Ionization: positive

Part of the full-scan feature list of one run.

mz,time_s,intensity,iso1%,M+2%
477.229,413,2.3e4,-,-
482.547,413,2.0e4,-,-
454.387,414,3.0e4,26,-
184.073,414,1.5e4,-,-
562.326,414,1.4e4,-,-
631.328,414,8.8e3,27,-
281.662,415,9.4e4,26,-
524.603,415,3.8e4,6,-
490.328,415,2.7e4,-,-
608.322,415,2.2e4,30,-
104.106,415,6.3e4,5,-
323.638,415,8.7e3,40,-
371.265,417,1.3e4,-,-
225.911,417,1.0e4,-,-
124.086,417,5.5e4,-,-
115.963,418,8.6e3,-,-
478.329,418,2.9e4,22,-
158.026,418,2.5e4,9,-
309.203,418,1.1e4,17,-
99.512,418,8.9e3,-,-
299.257,419,2.5e4,15,-
281.247,419,1.5e4,-,-
337.204,419,1.1e4,21,-
189.619,419,9.5e3,30,-
253.251,419,9.0e3,-,-
321.241,420,4.9e4,18,3
508.340,420,1.9e4,28,-
285.241,420,1.9e4,18,-
367.320,420,1.0e4,23,-
725.555,420,6.2e4,34,-
780.550,420,2.6e4,38,-
808.582,420,2.1e4,38,-
804.551,420,1.5e4,33,-
448.289,420,1.2e4,-,-
441.187,420,9.7e3,20,-
279.094,421,4.7e4,17,-
572.368,421,3.1e4,24,-
566.278,421,2.9e4,27,6
550.388,421,5.4e4,23,-
538.243,421,4.2e4,23,36
261.650,421,1.7e4,-,-
760.929,421,1.7e4,84,-
520.775,421,1.6e4,-,-
512.285,421,1.2e4,71,-
529.254,421,9.8e3,54,-
787.601,421,8.7e3,-,-
482.834,422,1.3e5,52,-
963.638,422,1.0e5,44,11
461.265,422,6.5e4,19,5
493.312,422,5.2e4,37,-
504.534,422,4.5e4,4,-
269.643,422,3.8e4,27,-
518.256,422,2.3e4,18,-
500.245,422,1.6e4,-,-
940.530,422,1.0e4,51,-
252.649,422,9.7e3,-,-
958.543,422,8.9e3,44,-
310.309,422,6.6e4,19,2
464.534,422,4.2e4,5,-
985.611,422,3.3e4,53,21
483.999,422,3.2e4,-,-
273.163,422,2.2e4,-,-
421.270,422,2.1e4,19,-
290.138,422,1.3e4,-,-
514.333,423,3.7e4,63,-
531.308,423,2.1e4,53,-
541.294,423,1.3e4,52,-
781.952,423,1.1e4,82,-
533.308,423,9.4e3,38,-
526.042,423,1.1e5,-,-
184.072,423,2.5e4,-,-
273.670,423,1.6e4,41,-
500.799,423,9.7e3,-,-
506.360,423,1.2e5,23,-
627.472,423,8.1e4,24,4
526.177,423,5.1e4,-,-
525.019,423,3.5e4,-,-
282.673,423,3.3e4,30,-
291.646,423,9.3e3,36,-
794.993,423,8.6e3,44,-
805.026,424,2.8e4,87,-
552.333,424,2.3e4,44,-
535.357,424,2.0e4,101,-
294.188,424,1.9e4,49,-
530.375,424,1.6e4,-,-
311.163,424,1.1e4,40,-
546.593,424,1.1e5,8,-
487.278,424,1.0e5,20,-
608.323,424,9.1e4,24,4
554.331,424,1.4e4,68,-
808.028,424,1.3e4,105,-
303.192,424,1.1e4,43,-
626.303,424,1.0e4,23,-
546.778,424,3.1e4,-,-
554.336,424,1.4e4,66,-
592.347,424,1.2e4,35,-
291.169,424,1.2e4,-,-
323.638,425,1.8e4,31,-
625.312,425,1.7e4,-,-
600.403,425,8.8e3,35,-
614.336,425,8.7e3,29,-
631.329,425,2.9e4,23,-
646.278,425,2.0e4,49,20
104.106,426,1.2e5,4,-
214.917,427,9.1e3,-,-
84.959,427,1.2e4,-,-
125.985,428,5.5e4,-,-
142.976,428,1.2e4,-,-
530.321,428,6.4e4,21,-
273.646,428,2.6e4,30,-
490.328,428,2.3e4,23,-
508.572,428,2.2e4,-,-
367.319,428,2.2e4,23,-
503.245,428,1.6e4,-,-
425.266,428,6.4e4,24,-
403.285,428,3.5e4,24,-
311.254,429,1.2e4,21,-
294.673,429,6.8e4,30,-
550.627,429,4.2e4,7,-
634.340,429,1.5e4,31,-
221.117,429,1.2e4,29,-
588.343,429,9.3e3,32,-
488.357,430,2.2e4,-,-
282.635,432,3.1e4,-,-
509.308,432,9.7e3,-,-
341.178,432,4.0e4,18,-
828.544,432,1.4e4,-,-
359.151,432,1.2e4,23,-
725.555,433,1.1e5,-,-
285.221,433,1.7e4,-,-
567.273,433,8.7e3,-,-
735.420,433,2.1e4,41,-
502.260,433,1.4e4,22,-
261.646,433,1.4e4,-,-
463.255,433,9.2e3,-,-
461.234,433,1.1e5,17,-
522.249,433,4.1e4,25,40
484.248,433,2.2e4,-,-
253.652,433,2.0e4,-,-
953.622,433,1.8e4,51,30
534.300,433,1.1e4,-,-
445.269,434,6.8e4,21,6
969.597,434,6.3e4,45,17
931.649,434,6.1e4,47,15
312.326,434,5.8e4,21,-
448.318,434,5.8e4,-,-
488.538,434,5.0e4,-,-
468.000,434,4.9e4,-,-
466.942,434,4.8e4,-,-
392.292,434,3.8e4,19,-
469.116,434,3.4e4,-,-
477.317,434,3.3e4,46,-
470.543,434,1.8e4,-,-
471.921,434,1.7e4,-,-
716.593,434,1.5e4,45,22
265.166,434,1.5e4,43,-
423.284,434,1.5e4,23,-
450.330,434,1.5e4,25,-
468.106,434,1.4e4,-,-
261.643,434,1.3e4,33,-
975.610,434,1.3e4,48,20
987.567,434,1.3e4,55,64
244.654,434,1.2e4,-,-
282.143,434,1.1e4,-,-
926.553,434,1.0e4,48,21
244.651,434,9.9e3,27,-
508.608,435,1.9e4,-,-
530.359,435,9.6e4,21,-
510.622,435,1.9e4,-,-
379.283,435,1.7e4,25,-
283.137,435,1.1e4,22,-
273.663,435,1.1e4,-,-
456.404,435,3.3e4,27,5
531.358,435,1.9e4,-,-
274.673,435,1.8e4,28,-
546.346,435,1.4e4,-,-
507.333,435,9.1e3,49,-
473.299,436,9.9e3,-,-
548.296,436,7.7e4,21,-
341.304,436,4.1e4,20,-
726.558,436,3.9e4,24,-
564.263,436,2.8e4,-,-
828.550,436,1.5e4,-,-
482.421,436,1.4e4,29,-
485.112,436,1.3e4,45,28
197.172,437,1.7e4,-,-
104.106,437,1.6e4,-,-
534.364,437,1.0e4,-,-
279.233,437,1.3e5,16,-
317.177,437,2.5e4,20,-
335.150,437,1.3e4,23,41
261.219,437,1.0e4,-,-
598.383,438,1.0e4,36,-
576.409,438,6.3e4,26,-
751.412,439,1.4e4,-,-
509.304,439,9.1e3,-,-
265.650,439,1.1e4,23,-
514.325,439,4.5e4,22,-
492.572,439,1.9e4,-,-
377.265,440,7.2e4,18,3
245.227,440,3.7e4,19,-
374.257,440,1.7e4,47,-
337.274,440,7.9e4,18,-
197.120,440,5.8e4,20,-
439.236,440,4.0e4,23,-
245.224,440,3.8e4,19,-
355.285,440,3.7e4,26,4
189.129,440,9.5e3,35,-
423.259,440,8.9e3,30,-
536.408,440,3.2e4,-,-
264.241,440,1.3e4,-,-
319.193,440,1.1e4,19,-
427.287,440,9.8e3,-,-
326.301,441,9.4e3,-,-
326.305,442,9.3e3,22,-
361.234,443,1.4e4,28,-
552.330,443,1.1e4,-,-
184.984,444,1.0e4,-,-
735.421,444,5.3e4,37,10
496.338,444,1.3e4,-,-
493.342,446,3.6e4,27,-
514.326,446,2.2e4,-,-
538.385,446,2.3e4,25,-
546.485,446,1.1e4,-,-
435.180,447,9.8e3,25,-
385.167,448,1.2e5,19,34
351.217,448,4.4e4,29,13
329.574,448,3.6e4,28,-
293.225,448,2.8e4,24,-
828.544,448,2.7e4,-,-
540.343,448,1.6e4,24,-
383.166,448,1.5e4,25,-
717.415,448,1.2e4,40,-
536.406,448,1.1e4,-,-
269.224,448,9.0e3,-,-
518.359,448,1.2e5,22,-
215.179,448,9.7e3,-,-
753.522,448,9.6e3,-,-
259.166,448,9.1e3,-,-
480.344,449,3.0e4,19,-
562.422,449,2.4e4,30,-
493.318,449,2.4e4,-,-
343.286,451,1.8e4,-,-
214.088,451,4.5e4,13,5
256.263,451,2.1e4,16,-
237.222,452,1.3e5,-,-
219.210,452,3.7e4,14,-
352.177,452,2.9e4,19,39
311.150,452,2.9e4,20,34
255.232,452,1.4e4,-,-
334.204,452,1.2e4,17,-
318.228,452,1.1e4,30,13
293.177,452,9.3e3,-,-
238.222,453,1.7e4,-,-
368.198,453,2.6e4,42,-
735.671,453,1.8e4,-,-
307.127,454,1.3e5,13,-
455.180,454,2.6e4,23,-
714.737,454,2.1e4,-,-
473.416,454,1.7e4,-,-
377.186,454,1.6e4,44,-
159.075,454,1.6e4,-,-
804.404,454,8.9e3,47,-
719.805,454,1.0e5,-,-
719.910,454,9.3e4,25,-
720.042,454,6.6e4,55,-
721.190,454,1.8e4,-,-
741.403,454,9.2e4,-,-
510.450,455,9.7e3,35,-
235.169,455,4.2e4,-,-
327.218,455,3.4e4,30,-
359.165,455,2.2e4,25,-
669.416,455,2.1e4,-,-
605.548,455,1.7e4,46,-
203.177,455,1.3e4,16,-
778.534,455,9.9e4,36,-
305.562,455,8.9e4,30,-
221.154,455,8.1e4,13,-
828.550,455,7.6e4,40,-
752.521,455,6.3e4,33,-
788.613,455,5.5e4,-,-
754.532,455,5.4e4,31,-
118.064,455,2.9e4,-,-
207.136,455,2.5e4,15,-
854.564,455,2.4e4,44,-
733.382,455,1.9e4,44,-
687.389,455,1.9e4,-,-
782.851,455,1.7e4,-,-
766.569,455,1.7e4,24,-
627.534,455,1.6e4,41,-
603.532,455,1.5e4,34,-
812.595,455,1.5e4,-,-
217.158,455,1.4e4,-,-
245.224,455,1.3e4,-,-
128.061,455,1.2e4,-,-
700.487,455,1.0e4,33,-
131.084,455,1.0e4,-,-
209.152,455,1.0e4,-,-
171.116,455,9.6e3,-,-
185.130,455,9.5e3,-,-
816.580,455,9.4e3,-,-
689.388,455,8.8e3,-,-
177.163,455,8.6e3,-,-
270.279,456,4.8e4,-,-
768.578,456,3.4e4,34,-
762.589,456,2.1e4,-,-
850.553,456,1.2e4,38,25
115.053,456,1.1e4,-,-
802.519,456,9.6e3,44,-
675.430,456,9.4e3,55,-
731.542,456,9.4e3,-,-
411.180,456,8.6e3,31,-
480.346,456,7.7e4,21,5
787.603,456,4.0e4,-,-
502.326,456,1.3e4,26,-
313.272,457,3.3e4,17,-
368.425,457,5.7e4,23,3
282.277,457,3.5e4,18,-
425.287,457,2.3e4,20,-
387.182,459,4.3e4,22,36
369.208,459,3.2e4,20,-
375.225,460,5.5e4,20,-
544.375,460,9.5e3,-,-
443.216,460,8.6e3,-,-
506.360,461,1.8e4,25,-
546.486,461,2.7e4,39,-
184.072,461,2.4e4,-,-
343.286,461,2.0e4,49,-
583.323,461,1.8e4,30,-
574.385,461,1.3e4,29,-
565.312,461,1.3e4,27,-
764.547,461,1.2e4,-,-
221.224,461,1.0e4,-,-
820.518,461,9.8e3,45,-
756.551,461,1.2e5,30,-
281.247,461,7.1e4,-,-
854.566,461,5.1e4,41,43
766.566,461,3.8e4,32,-
812.561,461,3.1e4,35,-
732.551,461,3.1e4,-,-
789.621,461,2.3e4,-,-
746.595,461,2.2e4,34,-
175.146,461,2.0e4,14,-
189.162,461,1.8e4,-,-
161.131,461,1.8e4,-,-
193.156,461,1.5e4,-,-
744.593,461,1.4e4,46,-
163.147,461,1.4e4,-,-
835.662,461,1.3e4,-,-
147.116,461,1.3e4,-,-
179.142,461,1.3e4,-,-
344.241,461,1.3e4,39,22
133.099,461,1.1e4,-,-
543.477,461,1.1e4,35,-
360.221,461,1.1e4,-,-
772.614,461,9.5e3,37,-
341.160,461,9.0e3,-,-
203.178,461,9.0e3,-,-
577.517,461,8.9e3,38,-
749.519,461,8.6e3,-,-
786.598,462,1.2e5,-,-
768.576,462,6.9e4,32,-
325.211,462,5.3e4,20,-
782.851,462,5.0e4,7,-
319.193,462,4.6e4,17,-
730.537,462,3.9e4,24,-
705.582,462,3.6e4,21,6
794.588,462,3.3e4,36,-
742.550,462,2.3e4,-,-
361.234,462,1.9e4,-,-
700.486,462,1.9e4,31,-
393.198,462,1.7e4,21,-
836.607,462,1.6e4,42,23
207.173,462,1.4e4,-,-
149.131,462,1.3e4,-,-
263.530,462,1.1e4,-,-
437.194,462,1.0e4,-,-
803.522,462,9.3e3,-,-
743.565,462,8.9e3,-,-
851.549,462,8.6e3,70,-
119.084,462,8.5e3,-,-
754.533,462,1.2e5,30,-
725.830,462,3.4e4,8,-
790.562,462,3.2e4,35,42
850.551,462,2.7e4,33,23
335.165,462,2.6e4,19,-
802.534,462,2.4e4,-,-
741.538,462,2.2e4,-,-
666.480,462,2.2e4,33,-
413.266,462,2.2e4,-,-
707.375,462,1.8e4,-,-
798.539,462,1.6e4,-,-
816.581,462,1.6e4,-,-
723.497,462,1.4e4,-,-
740.548,462,1.4e4,-,-
639.388,462,1.3e4,38,51
724.519,462,1.3e4,-,-
793.550,462,1.2e4,-,-
814.572,462,1.0e4,-,-
876.571,462,9.9e3,50,64
